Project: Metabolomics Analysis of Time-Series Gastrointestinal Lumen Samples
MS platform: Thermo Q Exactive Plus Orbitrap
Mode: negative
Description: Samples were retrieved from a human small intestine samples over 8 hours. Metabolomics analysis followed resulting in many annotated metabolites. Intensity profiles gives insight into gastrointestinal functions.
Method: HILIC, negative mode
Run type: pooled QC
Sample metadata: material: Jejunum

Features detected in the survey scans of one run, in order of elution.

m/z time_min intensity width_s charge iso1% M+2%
119.9454 13.42 1.2e5 2 - - -
61.9868 13.43 1.9e5 1 - - -
146.9371 13.44 1.3e5 1 - - -
65.0129 13.44 1.3e5 3 - - -
164.8346 13.44 2.8e5 18 - - -
119.9454 13.45 1.3e5 2 - - -
132.8663 13.46 2.9e5 5 - - -
89.0228 13.47 1.8e5 2 - - -
119.9454 13.47 1.3e5 3 - - -
100.9320 13.47 8.8e4 12 - - -
146.9371 13.48 1.2e5 16 - - -
89.0228 13.49 1.9e5 1 - - -
94.9235 13.50 3.3e5 7 - - -
100.9320 13.50 1.0e5 1 - - -
89.0228 13.51 1.9e5 2 - - -
94.9235 13.55 3.5e5 1 - - -
89.0228 13.55 1.8e5 3 - - -
119.9454 13.56 1.3e5 4 - - -
65.0129 13.56 1.6e5 4 - - -
132.8663 13.56 2.7e5 3 - - -
89.0228 13.57 1.8e5 1 - - -
94.9235 13.58 3.7e5 2 - - -
132.8663 13.59 2.5e5 3 - - -
119.9454 13.59 1.5e5 5 - - -
100.9320 13.59 1.4e5 5 - - -
115.9191 13.60 1.0e5 11 - - -
133.0127 13.60 9.1e4 11 - - -
89.0228 13.61 2.0e5 2 - - -
61.9869 13.61 1.9e5 1 - - -
65.0129 13.62 1.4e5 2 - - -
94.9235 13.62 3.7e5 3 - - -
61.9868 13.62 2.2e5 2 - - -
132.8663 13.64 2.4e5 2 - - -
94.9235 13.65 3.7e5 2 - - -
89.0228 13.65 1.9e5 3 - - -
100.9320 13.66 1.5e5 3 - - -
115.9191 13.66 1.2e5 2 - - -
61.9868 13.67 2.1e5 2 - - -
65.0129 13.67 1.2e5 1 - - -
94.9235 13.68 3.6e5 2 - - -
132.8663 13.68 2.4e5 7 - - -
61.9868 13.68 2.2e5 1 - - -
100.9320 13.68 1.7e5 1 - - -
65.0129 13.70 1.3e5 2 - - -
61.9868 13.70 2.2e5 3 - - -
100.9320 13.71 1.7e5 1 - - -
104.9523 13.72 1.4e5 27 - - -
65.0129 13.72 1.5e5 1 - - -
89.0228 13.73 1.9e5 3 - - -
61.9868 13.73 2.4e5 2 - - -
100.9320 13.73 1.9e5 2 - - -
94.9235 13.75 3.9e5 5 - - -
161.0440 13.75 1.3e5 1 - - -
61.9868 13.75 2.3e5 2 - - -
65.0129 13.76 2.1e5 2 1 4 -
100.9320 13.77 2.0e5 1 - - -
161.0441 13.78 1.4e5 20 - - -
89.0228 13.78 1.9e5 10 - - -
61.9868 13.78 2.4e5 3 - - -
133.0127 13.79 9.9e4 12 - - -
94.9235 13.79 4.0e5 2 - - -
132.8663 13.79 2.0e5 2 - - -
92.9264 13.80 6.0e5 2 - - -
119.9454 13.81 1.6e5 11 - - -
94.9235 13.82 4.0e5 1 - - -
92.9264 13.83 6.1e5 5 - - -
94.9235 13.84 4.1e5 3 - - -
119.9454 13.86 1.6e5 3 - - -
65.0130 13.87 1.6e5 3 - - -
61.9868 13.87 2.6e5 3 - - -
115.9191 13.88 2.0e5 14 - - -
132.8663 13.88 2.0e5 1 - - -
116.9269 13.89 6.4e5 25 - - -
94.9235 13.89 3.8e5 1 - - -
65.0129 13.90 1.7e5 3 - - -
94.9235 13.91 4.2e5 1 - - -
61.9868 13.91 2.5e5 1 - - -
116.9269 13.92 6.4e5 2 - - -
115.9191 13.92 2.6e5 4 - - -
133.0127 13.92 9.5e4 3 - - -
94.9235 13.92 4.3e5 1 - - -
255.8212 13.92 1.8e5 44 - - -
257.8183 13.92 1.8e5 49 - - -
119.9454 13.92 1.7e5 3 - - -
89.0228 13.93 1.8e5 0 - - -
89.0228 13.93 1.9e5 4 - - -
94.9235 13.95 4.6e5 2 - - -
65.0130 13.96 1.7e5 4 - - -
102.9552 13.97 3.6e5 2 - - -
132.8663 13.97 1.8e5 3 - - -
94.9235 13.97 4.5e5 1 - - -
61.9868 13.97 2.8e5 3 - - -
117.9271 13.98 9.0e4 26 - - -
116.9269 13.99 6.9e5 4 - - -
92.9264 13.99 6.7e5 4 - - -
119.9454 13.99 1.7e5 4 - - -
102.9553 13.99 3.7e5 1 - - -
104.9523 13.99 1.3e5 6 - - -
61.9868 14.00 2.7e5 1 - - -
115.9192 14.00 2.7e5 1 - - -
89.0228 14.00 1.9e5 2 - - -
94.9235 14.01 4.6e5 3 - - -
61.9868 14.04 3.0e5 2 - - -
132.8663 14.04 1.8e5 2 - - -
140.9845 14.04 8.7e4 5 - - -
61.9868 14.05 3.1e5 1 - - -
89.0228 14.05 1.9e5 3 - - -
132.8663 14.06 1.8e5 2 - - -
115.9193 14.07 2.7e5 2 - - -
104.9523 14.07 1.2e5 12 - - -
61.9868 14.07 3.1e5 2 - - -
119.9454 14.08 1.7e5 1 - - -
94.9235 14.08 4.6e5 3 - - -
65.0129 14.09 2.1e5 1 - - -
89.0228 14.09 1.9e5 1 - - -
132.8663 14.09 1.8e5 2 - - -
144.9219 14.10 1.5e5 20 - - -
112.9840 14.10 6.9e5 1 - - -
65.0129 14.11 2.6e5 1 1 3 -
61.9868 14.12 3.0e5 2 - - -
94.9235 14.13 4.8e5 1 - - -
140.9844 14.13 8.8e4 1 - - -
112.9840 14.13 7.2e5 4 - - -
65.0129 14.14 2.0e5 3 - - -
94.9235 14.14 4.5e5 1 - - -
94.9235 14.16 4.6e5 1 - - -
94.9235 14.18 4.7e5 1 - - -
115.9191 14.18 3.8e5 7 - - -
119.9454 14.19 1.9e5 8 - - -
133.0127 14.19 1.0e5 19 - - -
65.0130 14.19 2.2e5 3 - - -
61.9868 14.19 3.4e5 3 - - -
89.0228 14.21 2.1e5 1 - - -
94.9235 14.23 5.0e5 1 - - -
119.9454 14.23 1.9e5 1 - - -
132.8663 14.23 1.6e5 2 - - -
112.9840 14.24 6.6e5 1 - - -
61.9868 14.24 3.5e5 1 - - -
144.9219 14.24 2.0e5 8 - - -
89.0228 14.24 1.9e5 5 - - -
134.8934 14.24 9.7e4 1 - - -
61.9868 14.25 3.7e5 1 - - -
96.9205 14.25 9.0e4 7 - - -
112.9840 14.25 6.5e5 4 - - -
94.9235 14.27 4.9e5 2 - - -
134.8933 14.27 9.5e4 2 - - -
119.9454 14.28 1.8e5 3 - - -
104.9523 14.28 9.8e4 2 - - -
65.0130 14.29 2.7e5 6 - - -
94.9235 14.29 4.8e5 1 - - -
144.9219 14.29 2.5e5 4 - - -
85.0028 14.30 9.0e4 27 - - -
134.8932 14.31 1.1e5 2 - - -
94.9235 14.32 5.3e5 1 - - -
140.9845 14.32 1.0e5 10 - - -
112.9840 14.32 6.5e5 1 - - -
115.9191 14.32 6.0e5 6 - - -
61.9868 14.32 3.8e5 4 - - -
144.9219 14.32 2.8e5 1 - - -
65.0129 14.32 2.3e5 6 - - -
119.9454 14.32 2.1e5 4 - - -
132.8663 14.32 1.6e5 33 - - -
134.8931 14.32 1.4e5 2 - - -
112.9840 14.33 6.2e5 2 - - -
102.9552 14.33 2.6e5 2 - - -
133.0127 14.35 1.0e5 7 - - -
104.9523 14.36 8.8e4 2 - - -
119.9454 14.36 1.9e5 2 - - -
117.9271 14.36 1.2e5 25 - - -
140.9844 14.36 9.9e4 2 - - -
61.9868 14.36 4.0e5 3 - - -
94.9235 14.36 4.8e5 2 - - -
112.9840 14.37 6.2e5 2 - - -
115.9191 14.37 6.4e5 4 1 11 -
144.9219 14.37 3.1e5 3 - - -
61.9868 14.38 4.0e5 1 - - -
102.9552 14.39 2.4e5 1 - - -
116.0238 14.40 8.9e4 6 - - -
102.9552 14.40 2.2e5 2 - - -
85.0028 14.40 1.2e5 6 - - -
82.9526 14.40 1.2e5 18 - - -
96.9585 14.40 9.2e4 7 - - -
65.0129 14.42 2.5e5 2 - - -
119.9454 14.42 1.8e5 7 - - -
94.9235 14.42 4.9e5 3 - - -
134.8931 14.42 1.7e5 6 - - -
61.9868 14.42 4.3e5 4 - - -
144.9219 14.42 3.6e5 3 - - -
65.0129 14.43 2.8e5 3 - - -
85.0028 14.43 9.5e4 2 - - -
133.0127 14.43 1.1e5 7 - - -
102.9552 14.44 2.2e5 2 - - -
94.9235 14.44 5.0e5 1 - - -
144.9219 14.44 3.7e5 1 - - -
117.9271 14.45 1.4e5 4 - - -
112.9840 14.46 5.9e5 1 - - -
94.9235 14.46 4.9e5 1 - - -
61.9868 14.46 4.1e5 1 - - -
117.9271 14.47 1.5e5 2 - - -
61.9868 14.48 4.3e5 4 - - -
